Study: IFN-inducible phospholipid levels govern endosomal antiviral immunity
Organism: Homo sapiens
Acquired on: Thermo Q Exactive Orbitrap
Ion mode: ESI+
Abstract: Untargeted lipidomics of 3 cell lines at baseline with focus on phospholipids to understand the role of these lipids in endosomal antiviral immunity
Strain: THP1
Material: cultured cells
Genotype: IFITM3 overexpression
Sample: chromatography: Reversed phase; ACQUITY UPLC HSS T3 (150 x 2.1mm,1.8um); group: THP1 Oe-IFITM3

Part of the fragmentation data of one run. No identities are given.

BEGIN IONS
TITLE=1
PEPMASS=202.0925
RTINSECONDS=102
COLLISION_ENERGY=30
98.9758 61
101.0087 14
114.9829 47
116.9727 14
116.9862 33
118.9677 19
119.0193 40
132.9931 14
133.9909 9
134.9967 10
135.9565 24
137.0294 14
142.0348 23
153.9670 33
158.9724 35
160.0454 51
161.0654 10
162.0429 8
175.9852 18
176.9830 100
177.9802 29
178.0558 16
END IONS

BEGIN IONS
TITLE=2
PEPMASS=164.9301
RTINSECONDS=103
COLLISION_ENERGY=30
61.0292 5
62.9826 6
101.0088 22
119.0191 48
120.0203 7
121.0167 9
123.0553 6
124.0243 19
126.0892 4
137.0294 12
142.0349 100
143.0363 19
144.0320 17
160.0452 21
162.0431 4
164.9299 28
END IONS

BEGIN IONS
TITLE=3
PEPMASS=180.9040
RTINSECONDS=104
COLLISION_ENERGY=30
86.0970 6
98.9758 91
98.9846 100
116.9731 9
116.9861 52
118.9674 5
119.0191 12
124.0245 8
127.0156 51
134.9964 16
139.9880 6
140.0019 5
140.1044 13
142.0349 46
155.0467 16
160.0454 61
178.0560 14
178.1221 4
END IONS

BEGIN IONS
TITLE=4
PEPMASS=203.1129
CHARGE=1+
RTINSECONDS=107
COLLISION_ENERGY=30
98.9758 29
101.0086 20
114.9830 13
116.9862 15
118.9676 17
119.0191 60
121.0166 10
124.0241 13
135.9566 10
137.0294 18
142.0349 100
146.9815 10
153.9668 13
158.9728 10
160.0454 79
161.0473 13
161.0659 15
162.0428 11
164.9301 15
176.9829 31
177.9802 33
178.0559 22
END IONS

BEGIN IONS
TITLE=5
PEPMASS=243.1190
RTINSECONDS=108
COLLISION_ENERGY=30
98.9758 81
101.0087 32
116.9861 34
119.0191 91
120.0201 14
124.0246 11
134.9964 10
137.0296 19
140.0016 9
142.0349 71
143.0364 10
158.0122 10
158.9728 12
160.0454 100
161.0473 12
161.0657 65
162.0421 15
162.0665 13
176.9828 19
177.9808 8
178.0562 23
179.0760 30
END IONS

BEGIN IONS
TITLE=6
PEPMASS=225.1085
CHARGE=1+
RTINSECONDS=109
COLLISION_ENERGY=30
98.9760 12
101.0088 26
102.1282 7
103.0065 5
116.9861 5
119.0191 66
120.0201 8
121.0166 10
124.0245 16
137.0294 14
142.0349 100
143.0360 15
144.0322 15
160.0453 45
161.0461 6
161.0657 36
162.0433 8
162.0670 7
163.0631 6
164.9294 5
178.0558 4
179.0765 17
END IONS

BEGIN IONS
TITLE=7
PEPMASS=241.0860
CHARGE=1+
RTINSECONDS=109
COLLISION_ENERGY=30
98.9758 100
101.0087 5
102.1280 6
114.9826 6
116.9861 50
119.0191 16
134.9961 14
137.0292 4
140.0021 13
142.0347 25
157.9747 7
158.0125 24
158.9723 16
160.0453 82
161.0658 17
175.9851 19
176.0231 4
176.9828 25
177.9803 11
178.0561 16
179.0766 6
END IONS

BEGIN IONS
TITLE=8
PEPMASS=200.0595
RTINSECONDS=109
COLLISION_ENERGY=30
73.9569 7
98.9758 82
101.0089 7
114.9829 49
116.9724 39
116.9860 43
118.9673 16
119.0192 16
131.9953 16
132.9933 15
133.9907 7
134.9966 16
135.9565 29
142.0348 21
153.9670 32
157.9748 20
158.9723 44
160.0454 53
175.9851 63
176.9829 100
177.9803 30
178.0562 16
END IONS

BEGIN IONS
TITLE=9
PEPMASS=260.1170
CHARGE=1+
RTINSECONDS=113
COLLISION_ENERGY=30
98.9758 100
114.9828 11
116.9861 47
119.0194 8
134.9964 15
140.0016 14
142.0350 13
142.9483 12
156.9746 7
158.0124 25
158.9722 16
160.0455 89
161.0657 9
164.9301 86
175.9850 8
176.0226 15
176.9829 38
177.0436 15
177.9807 7
178.0557 21
194.9936 13
198.0013 8
END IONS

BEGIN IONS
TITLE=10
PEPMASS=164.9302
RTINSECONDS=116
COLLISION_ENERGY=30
62.9826 5
101.0086 22
119.0192 47
120.0199 7
121.0167 8
123.0554 4
124.0245 18
137.0293 11
142.0349 100
143.0363 17
144.0321 15
160.0456 23
161.0464 5
162.0435 5
164.9301 19
END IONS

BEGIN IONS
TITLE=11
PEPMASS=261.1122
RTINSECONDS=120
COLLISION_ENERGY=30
98.9758 100
101.0089 13
116.9862 45
119.0191 31
132.1382 58
134.9964 15
142.0350 11
142.9480 13
156.9741 11
158.0126 20
158.9724 17
160.0455 80
161.0478 11
161.0656 44
164.9300 67
175.9847 11
176.0226 11
176.9834 28
177.0429 12
178.0555 18
179.0761 15
189.0545 15
END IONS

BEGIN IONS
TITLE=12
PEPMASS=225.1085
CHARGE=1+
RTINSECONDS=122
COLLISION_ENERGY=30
98.9756 12
101.0087 25
102.1281 7
103.0064 5
116.9861 7
119.0191 67
120.0199 8
121.0166 11
124.0243 19
137.0296 14
142.0349 100
143.0362 17
144.0320 17
160.0454 51
161.0477 10
161.0657 37
162.0429 8
162.0675 6
163.0626 9
178.0555 7
179.0762 17
END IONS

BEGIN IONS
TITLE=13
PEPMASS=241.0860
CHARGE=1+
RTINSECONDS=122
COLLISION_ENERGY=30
98.9758 100
101.0091 8
114.9831 6
116.9862 43
117.0224 5
119.0191 23
124.0249 5
134.9965 13
140.0021 14
142.0348 32
152.1069 5
153.9666 4
158.0125 19
158.9723 14
160.0454 84
161.0658 18
175.9851 20
176.0228 6
176.9827 24
177.9810 7
178.0560 19
179.0764 6
END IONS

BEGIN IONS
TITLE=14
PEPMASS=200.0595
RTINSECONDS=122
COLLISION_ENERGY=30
98.9758 81
114.9829 48
116.9723 36
116.9860 45
118.9675 14
119.0191 20
131.9955 16
132.9930 14
133.9910 9
134.9964 17
135.9564 30
142.0350 19
152.9690 7
153.9668 28
157.9746 19
158.9722 44
159.9689 7
160.0454 50
175.9851 65
176.9829 100
177.9800 28
178.0562 13
END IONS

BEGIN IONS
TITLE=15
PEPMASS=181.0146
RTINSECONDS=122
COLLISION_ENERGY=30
86.0970 15
98.9758 100
98.9845 17
101.0087 13
116.9721 7
116.9861 54
118.0352 5
118.9674 4
119.0191 32
124.0246 7
124.9998 5
127.0155 11
134.9966 14
137.0291 8
139.9878 7
140.1043 9
142.0349 54
142.1224 4
160.0454 67
178.0559 13
END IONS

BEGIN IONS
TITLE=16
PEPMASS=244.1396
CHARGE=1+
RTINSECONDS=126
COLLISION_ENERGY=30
98.9759 32
101.0088 39
116.9862 17
119.0191 100
120.0205 13
121.0166 17
124.0246 12
137.0293 20
142.0349 79
143.0358 11
144.0324 13
158.0126 7
160.0453 91
161.0456 10
161.0659 84
162.0430 15
162.0672 9
163.0632 9
176.9829 12
178.0562 18
179.0762 32
181.0738 7
END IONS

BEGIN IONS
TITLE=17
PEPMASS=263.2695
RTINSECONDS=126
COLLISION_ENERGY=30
98.9760 33
101.0088 20
104.9929 7
116.9859 16
119.0191 43
132.1383 84
133.1417 7
137.0297 10
142.0349 24
142.9475 16
146.1538 16
156.9742 7
160.0455 100
161.0470 11
161.0658 55
162.0427 14
163.0626 7
164.9303 65
178.0564 20
179.0584 8
179.0765 14
179.9918 13
END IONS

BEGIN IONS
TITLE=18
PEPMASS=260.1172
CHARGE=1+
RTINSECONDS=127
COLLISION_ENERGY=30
98.9758 100
114.9826 11
116.9862 49
119.0190 11
132.1380 8
134.9967 13
135.9559 6
140.0018 12
142.0348 17
158.0126 23
158.9726 19
160.0455 76
161.0650 8
164.9299 42
175.9857 12
176.0227 16
176.9831 41
177.0429 8
177.9811 6
178.0561 19
179.9907 6
194.9933 12
END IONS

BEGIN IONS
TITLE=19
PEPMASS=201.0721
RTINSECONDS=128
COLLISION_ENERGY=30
98.9758 77
101.0087 12
114.9829 46
116.9723 36
116.9860 43
118.9677 18
119.0191 33
131.9955 17
132.9930 15
134.9965 16
135.9565 25
137.0298 11
142.0349 22
153.9670 36
157.9746 15
158.9723 42
160.0453 49
161.0656 10
175.9851 61
176.9830 100
177.9800 35
178.0563 17
END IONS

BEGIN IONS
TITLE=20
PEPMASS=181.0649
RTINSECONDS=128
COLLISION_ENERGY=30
86.0972 9
98.9758 100
101.0088 10
116.9730 9
116.9861 48
118.9674 7
119.0191 26
124.0242 7
127.0154 6
134.9964 16
137.0295 7
139.9879 6
140.0018 5
140.1046 9
142.0349 52
160.0453 65
178.0563 13
END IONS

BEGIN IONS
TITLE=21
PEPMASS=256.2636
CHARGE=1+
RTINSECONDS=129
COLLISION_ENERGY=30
80.0434 16
91.0348 17
98.9756 100
116.9861 36
158.0124 56
175.9852 68
176.0232 80
176.9827 37
193.9957 18
194.9942 37
197.1077 18
238.7972 19
256.2634 78
END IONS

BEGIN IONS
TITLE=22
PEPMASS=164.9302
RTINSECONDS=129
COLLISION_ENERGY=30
61.0293 4
101.0088 19
103.0065 5
105.0339 4
119.0191 50
120.0201 7
121.0160 8
123.0554 5
124.0245 19
137.0297 11
142.0349 100
143.0359 15
144.0323 18
160.0454 27
162.0432 5
162.1273 4
164.9300 13
END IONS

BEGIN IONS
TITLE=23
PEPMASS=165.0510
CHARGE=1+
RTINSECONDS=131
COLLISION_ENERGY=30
61.0293 7
101.0087 22
119.0191 46
120.0201 7
121.0166 6
124.0243 20
137.0293 11
142.0349 100
143.0362 15
144.0322 18
160.0455 18
END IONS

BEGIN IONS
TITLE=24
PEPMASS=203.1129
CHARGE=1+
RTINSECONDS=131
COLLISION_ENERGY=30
98.9759 35
101.0088 26
114.9831 19
116.9862 21
118.9676 21
119.0191 61
121.0166 8
124.0244 18
133.9902 14
135.9562 8
137.0291 17
142.0350 100
153.9669 13
158.9727 15
160.0455 87
161.0468 10
161.0661 14
162.0426 14
176.9826 39
177.9804 36
178.0564 20
179.0765 10
END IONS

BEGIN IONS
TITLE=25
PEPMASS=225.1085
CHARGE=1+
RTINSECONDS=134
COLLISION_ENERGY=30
98.9757 13
101.0088 26
102.0100 4
102.1280 8
116.9863 5
119.0192 62
120.0202 9
121.0168 10
124.0246 14
137.0293 12
142.0350 100
143.0363 18
144.0323 17
160.0455 36
161.0462 6
161.0657 34
162.0428 9
162.0677 6
163.0631 5
164.9301 4
178.0561 5
179.0760 16
END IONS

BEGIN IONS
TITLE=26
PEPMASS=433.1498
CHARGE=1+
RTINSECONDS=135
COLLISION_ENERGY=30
50.0073 26
89.9676 30
403.1024 100
404.1068 49
433.1479 54
END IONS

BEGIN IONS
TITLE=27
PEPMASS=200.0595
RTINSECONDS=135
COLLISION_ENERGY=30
98.9758 81
114.9829 51
116.9724 30
116.9860 40
118.9673 15
119.0192 15
131.9956 20
132.9932 17
133.9908 10
134.9967 18
135.9565 28
142.0347 19
153.9670 32
157.9744 18
158.0125 7
158.9724 43
159.9692 7
160.0453 42
175.9851 70
176.9829 100
177.9804 31
178.0562 15
END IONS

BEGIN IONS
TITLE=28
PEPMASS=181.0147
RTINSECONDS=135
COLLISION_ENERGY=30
86.0970 11
98.9758 100
100.0249 4
101.0089 13
116.9730 10
116.9861 47
118.9678 5
119.0191 24
124.0243 10
127.0154 5
134.9966 17
137.0299 10
139.9878 9
140.1048 9
142.0350 48
142.9481 4
160.0454 66
178.0562 14
END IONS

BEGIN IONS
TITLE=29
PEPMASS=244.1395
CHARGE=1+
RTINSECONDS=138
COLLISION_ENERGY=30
98.9759 36
101.0088 36
104.9927 11
116.9861 15
119.0192 100
120.0197 14
121.0166 11
124.0245 11
137.0294 22
142.0350 64
143.0358 12
144.0324 9
158.0123 7
160.0454 88
161.0451 17
161.0660 80
162.0431 13
162.0668 13
163.0630 11
178.0565 21
179.0763 37
184.0821 7
END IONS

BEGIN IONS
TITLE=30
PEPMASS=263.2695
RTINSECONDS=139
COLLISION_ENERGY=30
98.9759 34
101.0087 14
116.9861 16
119.0190 53
120.0204 11
121.0170 7
132.1384 82
142.0350 25
142.9482 10
146.1539 12
156.9754 10
160.0454 100
161.0468 8
161.0659 46
162.0431 12
162.0675 12
163.0636 8
164.9300 42
178.0558 30
179.0766 18
180.0527 9
198.0015 8
END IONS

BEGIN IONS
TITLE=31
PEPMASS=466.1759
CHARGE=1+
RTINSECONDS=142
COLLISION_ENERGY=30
50.0574 5
82.8855 5
136.9405 8
337.0227 42
338.0251 7
393.0858 100
394.0901 12
449.1465 11
END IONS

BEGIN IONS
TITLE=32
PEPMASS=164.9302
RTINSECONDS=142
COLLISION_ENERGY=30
61.0292 6
101.0088 20
119.0191 44
120.0198 8
121.0165 6
123.0555 4
124.0244 15
137.0295 9
142.0349 100
143.0361 13
144.0320 15
160.0456 15
162.0430 4
164.9298 13
END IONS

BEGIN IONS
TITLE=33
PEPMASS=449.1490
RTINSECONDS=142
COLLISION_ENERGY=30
62.8942 13
83.0497 14
103.8621 14
108.9799 16
172.8112 16
204.9071 15
337.0232 100
393.0863 81
END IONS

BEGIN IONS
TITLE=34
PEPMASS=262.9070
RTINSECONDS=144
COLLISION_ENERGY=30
98.9756 85
101.0088 20
104.9929 10
116.9861 29
119.0191 53
132.1382 93
137.0296 11
140.0022 10
142.0347 25
142.9483 13
146.1538 17
158.9724 17
160.0455 100
161.0460 10
161.0656 57
162.0429 25
164.9301 50
176.9829 26
177.0426 11
178.0562 37
179.0762 23
198.0009 11
END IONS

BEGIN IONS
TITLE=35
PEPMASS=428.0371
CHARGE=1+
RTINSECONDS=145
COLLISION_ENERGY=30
80.0983 19
136.0615 100
159.9481 21
271.1916 23
288.9758 27
342.0819 22
406.4835 25
END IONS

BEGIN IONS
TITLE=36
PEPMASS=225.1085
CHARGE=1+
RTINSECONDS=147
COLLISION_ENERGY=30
98.9759 11
101.0089 23
102.1282 7
103.0063 5
116.9861 6
119.0191 62
120.0201 11
121.0165 11
124.0244 15
137.0294 14
142.0349 100
143.0363 20
144.0318 15
160.0456 35
161.0658 39
162.0430 9
162.0666 9
163.0628 6
178.0562 5
179.0763 18
END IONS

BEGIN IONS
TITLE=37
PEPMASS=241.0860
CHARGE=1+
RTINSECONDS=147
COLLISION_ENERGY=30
98.9758 100
101.0090 7
103.0758 8
114.9828 9
116.9862 50
119.0192 14
131.9952 5
134.9964 17
140.0022 16
142.0350 25
153.9669 6
157.9745 9
158.0123 23
158.9721 17
160.0453 83
161.0656 15
175.9852 20
176.0227 7
176.9831 28
177.0439 5
177.9799 11
178.0558 21
END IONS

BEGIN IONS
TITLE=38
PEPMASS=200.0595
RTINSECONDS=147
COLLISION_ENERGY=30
98.9758 87
101.0087 9
114.9830 48
116.9724 33
116.9860 41
118.9675 16
119.0192 15
131.9955 16
132.9930 14
134.9966 14
135.9565 30
142.0351 18
153.9670 37
157.9748 16
158.0122 8
158.9724 46
159.9695 10
160.0455 43
175.9851 66
176.9829 100
177.9804 33
178.0561 16
END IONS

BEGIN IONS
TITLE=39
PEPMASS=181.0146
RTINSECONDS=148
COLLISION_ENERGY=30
86.0970 9
98.9758 100
101.0085 10
116.9728 7
116.9861 45
118.9676 4
119.0192 29
124.0245 6
127.0156 5
134.9964 16
137.0294 8
139.9879 6
140.1042 7
142.0350 41
160.0454 57
161.0655 4
178.0559 13
END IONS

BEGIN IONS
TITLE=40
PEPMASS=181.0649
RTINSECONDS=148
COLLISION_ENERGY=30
86.0971 10
98.9758 100
100.0250 5
101.0088 12
116.9729 12
116.9861 47
119.0191 30
124.0246 7
134.9964 17
137.0296 7
139.9877 6
140.1042 8
142.0348 52
142.1226 6
142.9482 5
160.0453 63
178.0559 16
END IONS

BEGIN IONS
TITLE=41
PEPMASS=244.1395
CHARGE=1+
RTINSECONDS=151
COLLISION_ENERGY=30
98.9758 38
101.0088 39
116.9862 17
119.0191 100
120.0200 17
121.0162 18
124.0245 13
137.0296 24
142.0349 87
142.1590 10
144.0324 12
158.0121 8
160.0454 98
161.0476 16
161.0658 81
162.0431 17
162.0668 18
163.0634 14
176.9828 10
178.0558 21
179.0760 31
229.1257 9
END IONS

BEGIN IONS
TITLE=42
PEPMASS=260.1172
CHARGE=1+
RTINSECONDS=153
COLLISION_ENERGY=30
98.9759 100
116.9861 47
119.0195 8
134.9966 11
135.9561 5
140.0020 10
142.0350 13
142.1588 5
153.9672 8
158.0123 20
158.9730 20
160.0455 68
161.0659 7
164.9307 23
175.9852 10
176.0229 12
176.9829 29
177.0185 5
177.0433 15
177.9808 7
178.0564 12
194.9936 12
END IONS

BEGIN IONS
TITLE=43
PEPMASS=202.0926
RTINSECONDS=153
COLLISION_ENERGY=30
98.9759 67
101.0089 15
114.9829 43
116.9724 18
116.9861 36
118.9676 19
119.0192 38
132.9934 15
133.9902 10
134.9965 15
135.9564 26
137.0295 14
142.0349 18
153.9670 33
158.9724 36
159.9705 8
160.0455 55
161.0658 10
175.9855 18
176.9830 100
177.9800 32
178.0560 14
END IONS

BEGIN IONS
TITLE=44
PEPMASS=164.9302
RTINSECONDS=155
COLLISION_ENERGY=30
61.0293 6
62.9824 4
101.0087 21
119.0192 45
120.0201 7
121.0165 8
124.0244 14
137.0295 12
142.0349 100
143.0361 18
144.0321 14
160.0454 19
164.9302 13
END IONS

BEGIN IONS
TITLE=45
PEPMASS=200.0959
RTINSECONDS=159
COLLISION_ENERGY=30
98.9758 91
114.9829 49
116.9723 40
116.9860 41
118.9675 16
119.0193 18
131.9952 18
132.9934 16
133.9905 8
134.9965 14
135.9565 31
142.0351 19
152.9692 8
153.9670 33
157.9746 19
158.9723 46
159.9693 10
160.0454 48
175.9852 69
176.9829 100
177.9802 32
178.0561 15
END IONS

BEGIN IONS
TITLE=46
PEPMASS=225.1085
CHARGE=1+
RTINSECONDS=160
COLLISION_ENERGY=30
98.9757 10
101.0088 29
102.0097 4
102.1281 6
116.9862 6
119.0192 65
120.0200 8
121.0163 11
124.0245 15
125.0254 4
137.0298 13
142.0350 100
143.0365 19
144.0321 18
160.0454 37
161.0658 36
162.0429 8
162.0673 8
163.0633 6
179.0763 14
180.0779 5
END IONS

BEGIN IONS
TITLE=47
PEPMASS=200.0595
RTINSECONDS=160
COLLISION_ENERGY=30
98.9758 77
114.9830 47
116.9724 35
116.9860 37
118.9676 15
119.0192 17
131.9956 18
132.9933 14
133.9906 8
134.9969 14
135.9565 23
142.0348 16
152.9694 9
153.9668 26
157.9747 15
158.9725 40
159.9695 7
160.0454 36
175.9852 67
176.9830 100
177.9802 30
178.0557 14
END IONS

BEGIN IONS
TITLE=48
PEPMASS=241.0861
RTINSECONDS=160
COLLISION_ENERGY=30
98.9759 100
101.0088 5
103.0757 5
114.9829 6
116.9862 54
119.0194 16
134.9967 17
140.0018 12
142.0351 27
157.9748 8
158.0127 21
158.9723 12
160.0454 74
161.0664 11
175.9851 19
176.0229 7
176.9828 24
177.9803 11
178.0561 18
179.0763 6
END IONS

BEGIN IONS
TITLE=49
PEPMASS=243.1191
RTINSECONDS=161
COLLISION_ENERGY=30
98.9758 100
101.0087 40
116.9861 47
119.0192 96
120.0197 15
124.0245 11
134.9966 13
137.0296 16
140.0023 13
142.0349 78
143.0363 11
158.0126 19
158.9721 13
160.0454 100
161.0478 15
161.0658 79
162.0424 15
162.0674 12
176.9831 23
177.9806 10
178.0562 21
179.0760 34
END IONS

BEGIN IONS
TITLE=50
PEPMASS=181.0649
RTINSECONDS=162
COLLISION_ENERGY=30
86.0969 5
98.9758 100
101.0087 12
116.9729 12
116.9862 43
119.0192 23
124.0246 7
127.0157 4
134.9965 13
137.0296 4
138.9926 7
139.9879 9
140.1047 6
142.0350 43
142.1225 5
142.9482 5
160.0455 52
178.0560 11
END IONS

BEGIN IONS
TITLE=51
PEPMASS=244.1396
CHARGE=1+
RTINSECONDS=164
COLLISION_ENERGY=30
98.9759 42
101.0087 37
104.9928 9
116.9864 20
119.0192 100
120.0204 15
121.0168 14
124.0246 10
137.0296 27
142.0350 79
143.0366 11
144.0324 15
160.0455 82
161.0481 13
161.0658 87
162.0423 16
162.0674 13
163.0638 10
177.9814 9
178.0562 18
179.0765 35
180.0777 12
END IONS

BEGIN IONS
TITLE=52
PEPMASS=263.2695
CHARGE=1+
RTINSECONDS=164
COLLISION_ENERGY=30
92.0789 9
98.9758 28
101.0088 22
104.9928 8
116.9861 21
119.0190 59
132.1384 85
137.0295 15
142.0351 22
146.1539 19
156.9743 8
160.0454 100
161.0392 7
161.0656 48
162.0430 25
162.0675 8
163.0633 12
164.9304 32
178.0560 23
179.0524 9
179.0762 20
261.1310 9
END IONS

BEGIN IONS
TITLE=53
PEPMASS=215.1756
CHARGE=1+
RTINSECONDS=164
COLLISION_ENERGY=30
77.0781 11
98.9757 90
114.0916 35
116.9722 31
116.9859 59
128.0002 17
131.9961 18
134.9588 13
134.9724 22
152.9704 14
152.9830 26
155.1175 35
157.9745 21
158.0129 21
158.9731 16
175.9857 56
176.0237 30
176.9826 64
193.9948 15
194.9933 100
213.1385 11
215.1763 55
END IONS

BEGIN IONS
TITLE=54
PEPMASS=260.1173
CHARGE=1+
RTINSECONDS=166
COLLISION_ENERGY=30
98.9758 100
114.9830 8
116.9861 49
119.0191 9
134.9966 13
140.0021 11
142.0352 16
153.9670 5
158.0123 24
158.9725 20
160.0455 64
161.0654 5
164.9299 22
175.9854 12
176.0230 19
176.9830 37
177.0431 11
178.0560 17
179.9922 4
194.9942 9
END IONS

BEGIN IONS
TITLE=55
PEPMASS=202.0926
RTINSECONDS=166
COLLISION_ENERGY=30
98.9759 73
101.0089 14
114.9830 49
116.9728 12
116.9861 40
118.9675 18
119.0192 39
131.9958 8
132.9933 15
134.9967 11
135.9565 27
137.0294 12
142.0350 17
153.9671 33
158.9724 35
160.0454 46
161.0660 10
175.9850 19
176.9830 100
177.9802 35
178.0560 14
179.0762 9
END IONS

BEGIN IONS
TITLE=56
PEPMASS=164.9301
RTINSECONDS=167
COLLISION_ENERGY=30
61.0293 7
101.0088 22
103.0065 6
119.0191 50
120.0202 7
121.0167 7
124.0243 16
137.0298 12
142.0349 100
143.0360 18
144.0323 16
160.0456 17
162.1271 5
164.9304 13
END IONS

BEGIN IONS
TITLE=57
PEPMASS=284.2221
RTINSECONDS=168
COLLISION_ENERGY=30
59.0613 55
75.0047 43
79.0641 45
83.0860 68
128.9548 45
164.9299 100
200.1127 47
242.9477 92
249.1839 76
251.7171 49
268.8049 45
284.2231 53
END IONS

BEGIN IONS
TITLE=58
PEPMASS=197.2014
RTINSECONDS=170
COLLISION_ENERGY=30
98.9758 78
114.9829 44
116.9723 33
116.9860 36
131.9953 19
132.9931 13
134.9587 5
134.9965 13
135.9565 24
152.9692 6
153.9670 27
157.9746 17
158.0124 9
158.9724 44
175.9851 76
176.0231 4
176.9828 100
197.2011 5
END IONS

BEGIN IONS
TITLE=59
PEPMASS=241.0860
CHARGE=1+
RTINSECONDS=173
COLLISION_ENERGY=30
89.0604 5
98.9758 100
102.1282 4
114.9829 6
116.9861 50
119.0191 14
134.9967 13
137.0294 5
140.0019 12
142.0348 22
157.9746 6
158.0123 18
158.9722 12
159.9697 4
160.0454 70
161.0658 16
175.9856 17
176.9830 19
177.9803 10
178.0562 17
END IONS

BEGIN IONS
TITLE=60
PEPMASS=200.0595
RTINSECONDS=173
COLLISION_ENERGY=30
98.9758 83
101.0090 5
114.9829 47
116.9724 36
116.9860 36
118.9677 17
119.0190 13
131.9953 18
132.9933 14
133.9909 8
134.9965 15
135.9565 24
142.0350 14
153.9670 30
157.9747 18
158.9723 40
159.9688 7
160.0454 36
175.9852 63
176.9830 100
177.9801 32
178.0561 16
END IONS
